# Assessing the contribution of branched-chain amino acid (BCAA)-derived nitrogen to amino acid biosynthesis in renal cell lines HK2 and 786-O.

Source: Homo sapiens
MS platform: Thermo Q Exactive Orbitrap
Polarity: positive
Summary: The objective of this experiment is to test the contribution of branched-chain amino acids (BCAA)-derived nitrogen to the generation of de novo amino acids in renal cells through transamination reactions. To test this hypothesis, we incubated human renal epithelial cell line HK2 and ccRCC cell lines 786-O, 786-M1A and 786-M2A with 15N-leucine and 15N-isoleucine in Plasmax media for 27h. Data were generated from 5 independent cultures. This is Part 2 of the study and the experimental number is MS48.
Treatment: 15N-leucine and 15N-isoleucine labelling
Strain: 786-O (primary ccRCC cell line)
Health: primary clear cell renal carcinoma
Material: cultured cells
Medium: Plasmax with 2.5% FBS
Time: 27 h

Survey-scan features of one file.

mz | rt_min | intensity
188.133 | 12.91 | 1.0e6
120.121 | 12.91 | 9.2e5
139.079 | 12.91 | 4.7e5
156.138 | 12.91 | 3.6e5
108.607 | 12.91 | 3.1e5
256.165 | 12.91 | 3.0e5
139.143 | 12.93 | 4.8e5
155.129 | 12.93 | 3.9e5
199.145 | 12.93 | 2.7e5
200.139 | 12.93 | 2.6e5
197.164 | 12.95 | 1.0e6
115.086 | 12.95 | 8.4e5
121.615 | 12.95 | 7.6e5
134.096 | 12.95 | 7.2e5
261.120 | 12.95 | 5.6e5
712.931 | 12.95 | 3.6e5
259.220 | 12.95 | 2.8e5
156.076 | 12.95 | 2.6e5
303.275 | 12.97 | 3.0e6
152.141 | 12.97 | 1.9e6
194.117 | 12.97 | 3.5e5
619.443 | 12.97 | 3.5e5
129.129 | 12.97 | 3.0e5
132.076 | 12.99 | 1.8e6
162.112 | 12.99 | 1.1e6
258.109 | 12.99 | 8.1e5
210.133 | 12.99 | 6.8e5
130.050 | 12.99 | 4.3e5
166.107 | 12.99 | 3.5e5
129.102 | 12.99 | 3.2e5
147.076 | 12.99 | 3.0e5
120.115 | 12.99 | 2.6e5
258.217 | 13.01 | 1.5e6
148.060 | 13.01 | 7.2e5
130.114 | 13.01 | 6.4e5
116.070 | 13.01 | 5.7e5
105.074 | 13.01 | 3.9e5
151.096 | 13.01 | 3.0e5
216.170 | 13.03 | 2.1e6
111.117 | 13.03 | 1.4e6
99.086 | 13.03 | 5.9e5
707.651 | 13.03 | 3.3e5
189.123 | 13.05 | 4.2e5
140.107 | 13.05 | 3.9e5
147.983 | 13.05 | 2.6e5
279.158 | 13.07 | 5.6e5
214.099 | 13.09 | 3.3e5
172.096 | 13.09 | 2.9e5
262.887 | 13.12 | 7.8e5
142.938 | 13.12 | 7.2e5
248.196 | 13.12 | 3.3e5
622.065 | 13.12 | 2.9e5
228.170 | 13.14 | 3.3e5
260.000 | 13.14 | 2.7e5
183.965 | 13.14 | 2.7e5
293.097 | 13.14 | 2.6e5
382.836 | 13.14 | 2.5e5
333.249 | 13.14 | 2.4e5
258.181 | 13.16 | 8.9e5
232.190 | 13.16 | 3.7e5
622.315 | 13.16 | 2.9e5
263.159 | 13.16 | 2.5e5
214.090 | 13.18 | 1.9e6
307.082 | 13.18 | 7.4e5
240.142 | 13.18 | 5.4e5
307.581 | 13.18 | 4.9e5
614.156 | 13.18 | 4.4e5
137.059 | 13.18 | 3.1e5
254.160 | 13.18 | 3.1e5
260.221 | 13.18 | 2.8e5
212.084 | 13.18 | 2.6e5
111.117 | 13.20 | 1.4e6
86.096 | 13.20 | 1.3e6
143.118 | 13.20 | 1.0e6
276.195 | 13.20 | 9.7e5
613.158 | 13.20 | 5.8e5
151.032 | 13.20 | 2.5e5
212.086 | 13.20 | 2.5e5
213.098 | 13.22 | 3.0e6
195.087 | 13.22 | 5.5e5
711.502 | 13.22 | 3.5e5
191.110 | 13.22 | 3.3e5
705.937 | 13.22 | 3.3e5
165.113 | 13.22 | 2.8e5
212.105 | 13.22 | 2.5e5
710.075 | 13.24 | 5.2e5
710.503 | 13.24 | 4.0e5
621.817 | 13.24 | 2.6e5
160.636 | 13.24 | 2.6e5
141.138 | 13.26 | 1.5e6
98.096 | 13.26 | 1.2e6
86.060 | 13.26 | 7.2e5
85.076 | 13.26 | 6.7e5
709.932 | 13.26 | 6.1e5
621.443 | 13.26 | 5.2e5
316.284 | 13.26 | 3.5e5
102.103 | 13.26 | 2.6e5
103.086 | 13.26 | 2.5e5
188.175 | 13.28 | 1.6e6
152.639 | 13.28 | 8.6e5
